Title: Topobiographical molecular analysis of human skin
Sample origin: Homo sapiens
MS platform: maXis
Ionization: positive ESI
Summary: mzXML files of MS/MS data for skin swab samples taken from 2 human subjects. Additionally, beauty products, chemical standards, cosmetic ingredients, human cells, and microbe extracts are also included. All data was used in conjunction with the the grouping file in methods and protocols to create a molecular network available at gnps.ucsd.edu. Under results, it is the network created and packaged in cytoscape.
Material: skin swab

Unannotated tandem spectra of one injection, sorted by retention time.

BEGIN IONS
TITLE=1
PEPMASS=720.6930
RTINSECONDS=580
283.2621 999
284.2684 199
337.1019 109
718.5011 85
231.2053 69
323.2354 69
715.1928 69
718.5627 69
146.0919 66
339.0971 66
717.0498 66
227.2257 64
282.2569 64
479.8419 64
END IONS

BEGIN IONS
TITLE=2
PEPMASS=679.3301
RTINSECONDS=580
365.1347 999
337.1039 566
366.1398 262
338.1090 185
283.2602 170
676.6064 87
677.6064 54
173.1497 52
676.9749 41
284.2687 40
367.1395 40
368.1469 35
677.4839 33
301.7212 28
END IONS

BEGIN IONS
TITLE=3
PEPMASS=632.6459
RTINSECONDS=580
283.2617 999
284.2680 202
433.3532 162
615.5516 113
285.2711 83
630.4611 81
415.3358 77
243.1807 66
616.5513 60
321.2402 57
630.5259 55
208.9195 51
226.9560 49
271.2595 49
END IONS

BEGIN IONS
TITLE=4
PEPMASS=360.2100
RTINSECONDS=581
163.0755 999
105.0329 286
164.0795 126
106.0352 32
134.9595 24
358.1064 22
130.9998 22
END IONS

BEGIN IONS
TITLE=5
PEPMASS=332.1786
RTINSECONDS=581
149.0599 999
150.0617 241
105.0340 170
271.1203 33
209.1063 26
151.0587 25
END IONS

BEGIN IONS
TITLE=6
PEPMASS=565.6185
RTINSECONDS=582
310.3081 999
283.2812 801
282.2791 754
281.2959 669
327.3332 612
309.3252 443
311.3135 405
299.3100 283
119.0859 245
113.0964 226
429.8525 226
225.1147 217
271.2810 217
284.2302 217
END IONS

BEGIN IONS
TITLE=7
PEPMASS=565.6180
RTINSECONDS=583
282.2772 999
310.3104 846
283.2843 558
299.3023 472
309.3253 369
281.2956 310
311.3119 252
327.3365 212
365.1321 194
243.9404 157
299.2047 139
300.2990 126
372.3214 121
109.1022 117
END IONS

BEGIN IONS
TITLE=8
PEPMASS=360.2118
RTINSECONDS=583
163.0756 999
105.0332 337
164.0791 102
106.0344 49
165.0767 26
END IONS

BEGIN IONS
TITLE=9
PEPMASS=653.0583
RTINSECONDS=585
337.1048 999
338.1078 243
283.2638 91
309.2794 66
339.1128 61
123.1163 33
649.5456 30
650.6356 28
650.5160 27
281.2395 23
651.2088 22
335.8249 20
441.2974 20
566.8368 20
END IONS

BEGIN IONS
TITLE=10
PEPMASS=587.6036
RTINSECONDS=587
283.2628 999
284.2666 282
389.3257 262
571.5350 193
572.5543 130
281.2384 105
337.1043 86
573.5444 83
365.1275 78
584.4306 76
111.0734 64
364.7780 64
310.3155 54
390.3242 54
END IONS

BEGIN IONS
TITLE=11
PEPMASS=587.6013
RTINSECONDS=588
283.2626 999
284.2627 173
389.3245 151
572.5240 88
571.5290 85
238.2265 79
135.0080 76
338.2517 76
372.2363 76
226.9492 73
252.1230 73
290.2213 73
107.9689 70
131.0658 70
END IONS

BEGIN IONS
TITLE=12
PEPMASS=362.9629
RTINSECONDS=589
163.0752 999
226.9521 543
105.0347 390
164.0777 381
344.1583 153
343.1460 112
189.2316 108
163.1018 100
228.9163 100
240.0284 100
107.0371 95
129.9823 87
310.7713 87
135.0034 83
END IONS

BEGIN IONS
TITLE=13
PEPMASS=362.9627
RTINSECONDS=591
163.0755 999
105.0331 785
164.0808 675
226.9463 248
158.9635 227
243.1025 172
130.8314 152
317.9344 145
149.0580 138
155.1118 131
END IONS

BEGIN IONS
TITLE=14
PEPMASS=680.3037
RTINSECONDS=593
365.1349 999
337.1040 545
366.1366 288
338.1066 112
232.1343 41
339.1141 41
117.0958 40
118.0963 38
285.0855 38
527.7552 38
613.3939 38
615.8636 38
204.1589 37
299.0676 37
END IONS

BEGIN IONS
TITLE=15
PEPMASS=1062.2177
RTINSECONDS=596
141.1131 999
142.1145 159
112.0863 110
151.0772 70
1039.9506 65
430.1819 62
748.4697 60
948.6808 57
185.1158 55
201.1360 55
315.2175 52
539.1624 52
873.3909 52
125.0585 50
END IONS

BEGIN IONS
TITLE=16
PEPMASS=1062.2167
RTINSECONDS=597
141.1131 999
112.0853 203
142.1141 172
434.0796 121
370.2136 73
108.9483 70
933.5598 70
602.6176 68
99.0757 65
97.0751 63
194.1037 60
214.1536 60
629.7022 60
553.7381 58
END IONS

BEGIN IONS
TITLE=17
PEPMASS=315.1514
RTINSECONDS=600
149.0595 999
105.0321 498
127.1080 97
136.8741 97
266.9101 94
108.9981 90
116.0182 86
197.0036 86
208.8791 86
252.9001 86
271.9131 86
281.9249 86
286.2784 86
106.0405 82
END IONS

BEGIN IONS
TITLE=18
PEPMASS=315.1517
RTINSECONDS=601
149.0600 999
105.0312 211
150.0625 179
106.0375 85
285.6999 45
253.1372 44
141.9542 42
245.8917 42
101.0006 40
280.1981 40
151.0746 38
179.0044 38
276.9492 38
250.0402 37
END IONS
